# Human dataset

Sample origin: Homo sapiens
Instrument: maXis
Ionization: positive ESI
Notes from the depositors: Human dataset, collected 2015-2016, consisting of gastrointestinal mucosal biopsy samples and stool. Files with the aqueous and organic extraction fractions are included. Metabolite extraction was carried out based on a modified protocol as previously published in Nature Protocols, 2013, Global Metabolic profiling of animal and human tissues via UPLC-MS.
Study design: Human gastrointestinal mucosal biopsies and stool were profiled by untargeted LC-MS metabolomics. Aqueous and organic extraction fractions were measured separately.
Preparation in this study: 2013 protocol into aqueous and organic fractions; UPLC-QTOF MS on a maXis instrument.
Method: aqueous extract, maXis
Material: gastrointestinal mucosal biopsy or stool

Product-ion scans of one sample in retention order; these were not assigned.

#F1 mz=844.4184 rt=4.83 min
[401.2115, 999] [411.1965, 833] [330.1741, 798] [330.1397, 779] [429.2092, 777] [271.1414, 747] [340.1605, 589] [358.1730, 546] [218.1545, 514] [331.1425, 490] [289.1878, 474] [312.1306, 434] [129.1008, 429] [143.0795, 429] [207.1079, 426] [185.1289, 420] [241.0905, 407] [296.1209, 407]

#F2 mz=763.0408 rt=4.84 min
[120.0795, 999] [267.1481, 692] [320.1230, 571] [295.1439, 534] [207.1094, 471] [213.0864, 460] [277.1198, 405] [471.3276, 404] [268.1501, 384] [129.1010, 369] [226.1541, 349] [136.0761, 317] [340.1976, 315] [201.1233, 259] [321.1263, 243] [226.1169, 240] [246.1796, 226] [578.3137, 223]

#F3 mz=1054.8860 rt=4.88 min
[237.1332, 999] [451.2649, 451] [350.2155, 415] [166.0584, 303] [1054.8859, 228] [1002.4720, 181] [433.2521, 177] [209.1371, 170] [110.0698, 165] [975.0463, 165] [185.0902, 133] [244.1110, 128] [758.4210, 126] [159.0908, 119] [220.1061, 113] [750.3948, 107] [238.1343, 106] [169.0955, 105]

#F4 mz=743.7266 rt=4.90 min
[659.3450, 999] [129.1008, 535] [412.2152, 466] [660.3448, 427] [258.1429, 312] [416.2585, 311] [131.0801, 286] [183.1110, 260] [186.1234, 257] [602.3253, 247] [159.0795, 245] [430.2264, 244] [359.1914, 233] [315.1294, 229] [341.1804, 216] [313.1517, 214] [245.0775, 210] [201.1212, 201]

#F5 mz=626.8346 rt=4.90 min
[624.0322, 999] [623.0258, 300] [129.1002, 183] [625.0317, 183] [542.0085, 173] [477.9967, 158] [187.1077, 119] [560.0244, 105] [110.0681, 100] [166.0623, 97] [213.0858, 92] [226.1556, 92] [229.1152, 91] [290.9420, 91] [479.9901, 90] [201.1221, 89] [116.0707, 88] [183.1516, 88]

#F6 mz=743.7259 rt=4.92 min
[659.3452, 999] [129.1020, 857] [412.2155, 754] [201.1192, 677] [341.1791, 658] [430.2296, 554] [602.3233, 532] [159.0798, 493] [183.1097, 471] [660.3472, 469] [258.1429, 449] [272.1617, 440] [313.1465, 410] [416.2600, 408] [226.1580, 405] [213.1220, 398] [173.0918, 395] [159.0853, 388]

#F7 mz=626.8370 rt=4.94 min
[624.0312, 999] [623.0332, 256] [625.0322, 213] [201.1193, 181] [159.0878, 165] [237.1328, 164] [542.0037, 157] [120.0784, 119] [129.1018, 111] [187.1060, 104] [229.1163, 99] [110.0695, 90] [270.1063, 86] [353.9563, 84] [141.0991, 83] [199.1747, 82] [272.0861, 81] [191.1187, 80]

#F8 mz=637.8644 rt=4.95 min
[227.1741, 999] [199.1794, 826] [129.0998, 517] [136.0725, 389] [244.1618, 314] [171.1476, 298] [602.0157, 281] [237.1312, 261] [167.0825, 240] [229.1194, 228] [215.1411, 222] [227.1002, 209] [228.1309, 205] [258.1447, 205] [159.0960, 195] [186.1212, 184] [215.1120, 181] [242.1057, 178]

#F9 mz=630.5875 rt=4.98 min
[129.1005, 999] [237.1335, 831] [159.0890, 656] [350.2159, 502] [166.0611, 343] [186.1214, 336] [136.0757, 326] [183.1113, 321] [201.1206, 304] [183.1466, 303] [260.1392, 292] [220.1050, 276] [213.0855, 273] [164.1153, 269] [328.1865, 262] [187.0916, 258] [158.0905, 233] [187.1009, 211]

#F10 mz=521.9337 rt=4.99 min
[219.0786, 999] [173.1268, 579] [104.0514, 523] [175.1184, 517] [201.1222, 410] [247.0736, 380] [174.0558, 346] [201.0694, 297] [171.0738, 294] [221.0787, 243] [126.0544, 241] [229.1196, 234] [231.0575, 219] [238.0861, 215] [129.1003, 211] [402.2473, 207] [378.7697, 191] [191.0836, 187]

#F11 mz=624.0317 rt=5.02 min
[622.0286, 999] [540.0043, 118] [477.9879, 53] [558.0139, 42]

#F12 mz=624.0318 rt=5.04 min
[622.0290, 999] [540.0048, 113] [477.9887, 48]

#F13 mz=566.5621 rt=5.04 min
[129.1003, 999] [260.0881, 374] [240.0958, 272] [175.0701, 244] [143.1192, 235] [258.1060, 225] [331.2141, 203] [212.1008, 193] [377.1405, 175] [114.0555, 172] [110.0689, 156] [176.1188, 150] [201.1177, 146] [112.0488, 139] [359.1556, 139] [141.0630, 136] [183.0730, 135] [171.1089, 130]

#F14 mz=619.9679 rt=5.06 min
[540.0052, 999] [558.0149, 389] [477.9868, 361] [393.9702, 270] [455.9853, 214] [475.9923, 207] [413.9752, 170] [201.1223, 161] [331.9529, 116] [415.9718, 114] [351.9610, 105] [541.0071, 105] [395.9610, 66] [289.9411, 65] [457.9828, 60] [274.9320, 59] [291.9384, 58] [353.9556, 52]

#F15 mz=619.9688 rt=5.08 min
[540.0053, 999] [477.9883, 471] [558.0146, 387] [475.9929, 278] [393.9683, 273] [201.1227, 234] [455.9867, 213] [413.9745, 187] [415.9717, 178] [331.9533, 150] [229.1160, 115] [457.9839, 107] [541.0088, 104] [351.9585, 97] [289.9434, 75] [284.1379, 70] [353.9548, 68] [156.0760, 65]

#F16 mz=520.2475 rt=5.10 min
[237.1217, 999] [136.0750, 674] [235.1163, 571] [110.0708, 507] [285.1358, 429] [120.0777, 408] [265.1196, 342] [129.0983, 305] [257.1443, 305] [382.1470, 295] [238.1238, 274] [166.0598, 247] [159.0774, 235] [137.0734, 231] [176.1031, 231] [212.1154, 220] [310.1513, 220] [187.1050, 212]

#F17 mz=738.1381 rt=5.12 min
[237.1330, 999] [129.1003, 732] [110.0684, 362] [166.0598, 323] [217.0761, 309] [201.1209, 307] [350.2165, 275] [223.1510, 263] [120.0754, 249] [209.1374, 236] [244.0885, 233] [203.1357, 231] [187.0685, 230] [237.1702, 230] [186.1200, 220] [227.1683, 199] [183.1122, 196] [648.3257, 196]

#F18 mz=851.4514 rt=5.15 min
[120.0798, 999] [175.1162, 824] [219.1477, 811] [171.1148, 681] [247.1428, 487] [361.1996, 452] [363.1687, 404] [312.1585, 398] [235.1097, 369] [318.1819, 366] [362.1679, 353] [338.1741, 350] [606.3021, 347] [102.0512, 344] [259.0918, 334] [317.1472, 331] [358.1575, 328] [631.3430, 328]

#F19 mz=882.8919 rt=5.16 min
[388.0975, 999] [501.1815, 880] [572.2177, 830] [643.2548, 592] [473.1868, 390] [273.0718, 356] [231.0605, 351] [158.0439, 244] [573.2203, 229] [502.1833, 227] [756.3374, 226] [644.2574, 210] [811.3056, 198] [438.1817, 183] [250.1213, 163] [389.1004, 149] [696.2802, 148] [256.1642, 142]

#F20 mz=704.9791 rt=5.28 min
[129.1028, 999] [260.1085, 723] [187.1455, 471] [136.0761, 374] [110.0710, 286] [215.1412, 250] [149.0750, 249] [120.0813, 242] [186.1250, 233] [373.1918, 220] [104.0539, 207] [300.1204, 188] [102.0550, 179] [203.0669, 159] [197.1286, 159] [240.1372, 148] [304.1169, 148] [233.1656, 143]

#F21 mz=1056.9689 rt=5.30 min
[260.1086, 999] [373.1922, 391] [129.1030, 366] [300.1208, 232] [149.0747, 217] [215.1414, 188] [243.1373, 178] [104.0520, 172] [344.1841, 157] [187.1454, 152] [261.1097, 149] [871.8298, 145] [243.0830, 143] [261.1610, 128] [228.1728, 126] [316.1894, 120] [244.0903, 113] [903.5386, 112]

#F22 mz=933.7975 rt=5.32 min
[129.1035, 999] [513.3035, 449] [781.9091, 362] [230.1541, 354] [185.1341, 349] [660.3343, 344] [230.0779, 338] [423.1617, 336] [186.0921, 333] [245.1232, 330] [120.0820, 322] [458.2458, 314] [110.0729, 312] [593.3250, 312] [716.4099, 312] [333.1634, 299] [237.1388, 293] [541.2608, 293]

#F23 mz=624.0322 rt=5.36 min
[622.0290, 999] [540.0052, 129] [477.9894, 57] [558.0151, 41]

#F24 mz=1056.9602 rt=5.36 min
[260.1061, 999] [129.1003, 610] [373.1910, 409] [187.1437, 373] [593.3202, 371] [120.0786, 287] [593.8229, 249] [344.1831, 217] [209.0919, 208] [358.1729, 207] [183.1118, 206] [261.1057, 196] [215.1374, 195] [149.0708, 193] [201.1231, 185] [104.0527, 179] [229.1182, 172] [674.8845, 169]

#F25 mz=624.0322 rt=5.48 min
[622.0295, 999] [540.0048, 112] [477.9880, 47] [558.0154, 43]

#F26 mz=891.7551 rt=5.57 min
[358.1355, 999] [878.4446, 950] [129.1011, 795] [120.0799, 687] [101.0709, 681] [110.0690, 653] [235.1102, 467] [136.0753, 457] [603.3273, 398] [877.9379, 385] [219.1137, 382] [301.1134, 382] [879.4258, 372] [420.2180, 367] [207.1091, 364] [604.3468, 364] [834.9090, 361] [601.2207, 359]

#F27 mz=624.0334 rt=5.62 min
[622.0292, 999] [540.0045, 127] [477.9879, 50] [558.0153, 46]

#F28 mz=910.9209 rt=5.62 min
[430.1448, 999] [543.2272, 824] [614.2645, 587] [259.0912, 586] [685.2988, 513] [301.1014, 443] [172.0596, 315] [544.2298, 306] [431.1473, 225] [686.3024, 206] [615.2685, 198] [798.3814, 183] [250.1196, 182] [129.0999, 180] [696.2780, 170] [811.3018, 156] [231.0984, 148] [525.2173, 131]

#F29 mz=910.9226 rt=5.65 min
[430.1443, 999] [301.1021, 710] [259.0914, 629] [543.2286, 558] [614.2637, 519] [685.3022, 384] [172.0600, 288] [431.1463, 247] [811.3053, 238] [544.2307, 212] [615.2676, 179] [686.3032, 155] [798.3836, 153] [696.2775, 145] [302.1051, 117] [241.0807, 115] [250.1195, 114] [256.1644, 113]

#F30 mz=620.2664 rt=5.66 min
[540.0049, 999] [477.9887, 406] [558.0157, 362] [393.9697, 209] [455.9875, 205] [475.9922, 196] [413.9757, 153] [415.9724, 133] [331.9521, 116] [351.9594, 94] [457.9834, 93] [289.9424, 90] [541.0089, 81] [269.9349, 62] [395.9633, 62] [391.9736, 54] [349.9645, 52] [353.9546, 52]

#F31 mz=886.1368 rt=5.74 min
[129.1024, 999] [136.0732, 685] [120.0790, 415] [173.1255, 396] [185.1614, 341] [195.0844, 323] [197.1276, 310] [268.1664, 293] [240.1315, 289] [213.0834, 272] [670.3591, 243] [315.1655, 237] [200.1410, 234] [159.0900, 232] [199.1811, 232] [244.1624, 232] [728.3541, 232] [430.2602, 230]

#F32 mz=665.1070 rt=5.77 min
[622.0259, 999] [539.9966, 146] [129.1003, 140] [623.0347, 137] [110.0709, 82] [587.2728, 82] [256.1292, 78] [185.0993, 72] [168.0996, 72] [426.1947, 71] [268.1613, 69] [602.0231, 68] [662.3445, 61] [159.0949, 60] [541.0003, 59] [381.2527, 58] [617.8839, 57] [201.1244, 56]

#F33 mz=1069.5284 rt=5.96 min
[462.2653, 999] [129.0994, 815] [538.2838, 708] [136.0737, 545] [500.2134, 470] [463.2667, 389] [554.2423, 380] [159.0893, 374] [337.2493, 373] [1033.5189, 346] [518.2202, 307] [1051.5216, 289] [961.4736, 286] [342.1271, 282] [1015.4904, 254] [110.0684, 238] [539.2842, 238] [997.5005, 222]

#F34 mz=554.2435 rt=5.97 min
[554.2444, 999] [536.2333, 104] [537.2365, 45] [538.2404, 42] [110.0675, 33] [518.2234, 33] [500.2165, 32] [201.0978, 31] [430.4996, 23] [520.2344, 23] [112.0838, 23] [502.2344, 23] [500.2224, 21] [517.8137, 21] [162.1029, 20] [375.9164, 20] [419.8514, 19] [233.1466, 19]

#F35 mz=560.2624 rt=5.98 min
[560.2592, 999] [201.1252, 102] [554.2509, 78] [462.2582, 77] [468.1516, 75] [525.2265, 75] [516.1866, 74] [362.2079, 71] [120.0810, 67] [558.2331, 65] [296.1562, 64] [381.1528, 64] [321.2133, 62] [427.1983, 62] [555.2499, 62] [274.1213, 61] [217.1094, 60] [514.2150, 60]

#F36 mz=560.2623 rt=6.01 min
[560.2610, 999] [155.0817, 110] [328.1212, 102] [557.2490, 95] [214.1148, 91] [338.0904, 85] [346.2012, 81] [268.1286, 80] [365.9819, 80] [514.1384, 80] [233.0920, 79] [540.2365, 78] [113.0582, 77] [169.0856, 77] [128.0874, 75] [189.1335, 75] [152.0602, 72] [309.1615, 72]

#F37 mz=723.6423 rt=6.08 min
[129.1011, 999] [120.0808, 410] [287.0971, 343] [130.0611, 278] [136.0742, 260] [199.1795, 239] [201.1188, 219] [159.0885, 207] [172.0688, 198] [185.1283, 178] [265.1617, 175] [157.1305, 174] [141.1037, 172] [199.1495, 162] [244.0914, 157] [335.1617, 157] [197.1649, 156] [191.1194, 151]

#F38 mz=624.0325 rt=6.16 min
[622.0290, 999] [540.0056, 128] [477.9876, 53] [558.0152, 44]

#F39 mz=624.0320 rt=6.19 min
[622.0294, 999] [540.0053, 127] [477.9879, 52] [558.0157, 50]

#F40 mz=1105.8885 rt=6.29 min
[227.1735, 999] [129.1032, 656] [199.1798, 505] [887.4911, 458] [326.2397, 419] [560.3801, 390] [425.3113, 370] [327.2441, 367] [244.1646, 362] [213.1595, 359] [484.2401, 359] [211.1431, 346] [199.1459, 338] [101.0711, 330] [429.2303, 323] [201.1210, 297] [130.1042, 286] [397.3191, 273]

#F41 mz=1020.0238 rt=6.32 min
[185.1273, 999] [157.1346, 945] [120.0797, 717] [129.1012, 566] [314.1734, 500] [614.3099, 301] [315.1647, 299] [130.1041, 289] [299.1373, 267] [204.0847, 265] [229.0899, 258] [186.1298, 255] [355.1906, 248] [250.1142, 245] [172.1049, 243] [242.1831, 241] [347.0930, 241] [768.0862, 236]

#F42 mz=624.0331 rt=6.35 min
[622.0292, 999] [540.0055, 133] [477.9890, 46] [558.0150, 43]

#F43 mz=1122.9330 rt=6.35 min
[120.0805, 999] [376.1668, 837] [341.1445, 659] [201.1042, 631] [229.0988, 623] [763.9060, 355] [489.2508, 319] [400.1447, 315] [971.9913, 290] [129.0989, 288] [121.0834, 284] [110.0709, 273] [272.1075, 262] [203.0851, 259] [709.3734, 256] [752.3924, 246] [285.1176, 244] [186.1239, 238]

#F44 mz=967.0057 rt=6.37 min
[227.1753, 999] [326.2413, 907] [129.1027, 752] [120.0793, 686] [199.1786, 434] [136.0747, 414] [588.3726, 385] [489.3091, 314] [397.3183, 290] [426.3098, 289] [240.1337, 265] [130.1026, 260] [425.3109, 257] [229.1178, 253] [589.3821, 247] [312.2252, 240] [327.2426, 238] [233.1617, 221]

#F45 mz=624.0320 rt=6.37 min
[622.0297, 999] [540.0046, 122] [477.9883, 59]

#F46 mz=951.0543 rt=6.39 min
[120.0792, 999] [159.0906, 452] [136.0741, 330] [186.1227, 320] [189.0843, 307] [129.1012, 292] [376.1673, 290] [110.0709, 236] [217.0798, 227] [489.2508, 205] [230.1133, 190] [341.1425, 190] [284.0995, 175] [104.0545, 171] [201.1047, 170] [237.1214, 161] [575.2309, 159] [212.1054, 156]

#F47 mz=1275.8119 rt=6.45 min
[129.1010, 999] [274.0902, 565] [120.0810, 455] [234.1073, 365] [475.2785, 364] [230.1503, 292] [298.1751, 268] [574.3245, 253] [186.0751, 251] [204.0855, 236] [213.0841, 204] [277.1157, 199] [292.1003, 198] [257.1999, 196] [130.1063, 186] [323.1751, 180] [121.0271, 178] [299.1758, 170]

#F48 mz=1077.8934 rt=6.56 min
[274.0915, 999] [237.1330, 903] [244.1644, 870] [129.1006, 639] [197.0444, 545] [196.0598, 450] [292.1010, 445] [350.2196, 432] [136.0761, 419] [159.0920, 414] [928.4512, 412] [185.0934, 399] [451.2647, 354] [464.7279, 351] [220.1056, 348] [110.0697, 346] [186.0775, 343] [166.0603, 317]

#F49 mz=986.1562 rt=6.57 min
[129.1007, 999] [159.0918, 737] [136.0757, 551] [226.1134, 525] [120.0792, 474] [227.1014, 368] [193.0959, 326] [258.1435, 310] [169.0934, 306] [110.0709, 296] [225.0952, 292] [187.1085, 290] [240.1281, 288] [201.1228, 280] [241.0840, 266] [213.0853, 260] [102.0591, 250] [274.1054, 250]

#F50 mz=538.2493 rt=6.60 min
[538.2505, 999] [520.2354, 296] [521.2375, 136] [136.0649, 109] [502.2195, 99] [503.2234, 76] [475.0109, 63] [179.0557, 56] [452.0062, 52] [399.8331, 52] [529.7556, 49] [324.8995, 48] [486.2744, 48] [269.1028, 47] [251.1301, 46] [304.9713, 46] [517.0860, 46] [163.0534, 46]

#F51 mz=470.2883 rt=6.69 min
[470.2889, 999] [413.2596, 58] [245.0774, 56] [448.2793, 53] [395.2588, 49] [130.0547, 45] [316.6730, 44] [410.4768, 43] [184.1456, 41] [121.0993, 39] [294.6881, 38] [351.9737, 38] [130.9972, 37] [339.2621, 37] [169.0965, 36] [441.2451, 36] [164.8533, 34] [186.1905, 34]

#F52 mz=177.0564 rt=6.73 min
[149.0246, 999] [121.0296, 258] [150.0274, 125]

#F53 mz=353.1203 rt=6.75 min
[195.0153, 999] [186.0096, 444] [204.0208, 392] [177.0046, 267] [167.9991, 213] [149.0252, 168] [223.0467, 129] [130.0108, 118] [209.0309, 82] [102.9948, 67] [121.0054, 65] [139.0164, 65] [112.0002, 57] [207.0352, 57] [269.0369, 51] [251.0261, 49] [214.0418, 48] [196.0176, 45]

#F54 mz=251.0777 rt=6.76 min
[149.0252, 999] [195.0140, 198] [150.0279, 166] [204.0201, 140] [130.0124, 107] [139.0168, 103] [235.0029, 95] [166.9820, 91] [186.0095, 84] [121.0288, 79] [178.9825, 75] [193.9965, 74] [176.9901, 72] [102.9921, 63] [196.0560, 61] [177.0084, 60] [196.9803, 58] [203.0011, 57]

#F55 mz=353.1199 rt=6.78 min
[195.0148, 999] [186.0095, 399] [204.0201, 395] [177.0041, 277] [223.0464, 166] [149.0247, 165] [167.9983, 156] [130.0110, 124] [139.0161, 81] [209.0301, 81] [112.0003, 75] [121.0058, 63] [102.9947, 63] [207.0350, 59] [251.0258, 53] [214.0417, 50] [233.0146, 48] [200.0238, 47]

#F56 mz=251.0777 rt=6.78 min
[149.0242, 999] [195.0137, 209] [167.9982, 122] [130.0117, 110] [153.9958, 106] [204.0211, 105] [168.9839, 88] [186.0100, 87] [150.0282, 86] [166.9837, 84] [121.0308, 81] [102.9939, 76] [220.9548, 75] [207.0365, 72] [182.9724, 72] [203.0019, 70] [181.0177, 66] [93.0343, 65]

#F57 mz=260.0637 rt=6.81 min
[195.0131, 999] [149.0235, 774] [186.0066, 603] [130.0091, 494] [204.0166, 488] [177.0026, 400] [167.9966, 395] [181.0176, 344] [102.9928, 271] [139.0151, 262] [207.0396, 235] [251.0247, 224] [121.0043, 200] [121.0318, 189] [189.0232, 185] [111.9972, 168] [225.0414, 164] [150.0289, 162]

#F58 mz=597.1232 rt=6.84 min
[299.0588, 999] [281.0479, 638] [317.0684, 209] [300.0601, 204] [251.0210, 158] [269.0324, 152] [233.0087, 116] [518.1938, 96] [207.0333, 89] [393.0441, 75] [520.1984, 67] [225.0426, 64] [536.2032, 64] [574.2395, 52] [375.0311, 52] [243.0518, 47] [189.0181, 45] [264.0135, 45]

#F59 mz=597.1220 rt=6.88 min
[299.0579, 999] [281.0490, 639] [269.0319, 290] [317.0689, 256] [396.9872, 180] [233.0118, 152] [282.0532, 122] [251.0204, 102] [300.0609, 97] [518.1990, 97] [149.0268, 96] [393.0415, 96] [207.0339, 94] [375.0370, 83] [538.2109, 83] [536.2151, 73] [520.1993, 62] [225.0421, 56]

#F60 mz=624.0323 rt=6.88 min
[622.0278, 999] [540.0036, 129] [477.9887, 42] [558.0148, 42]
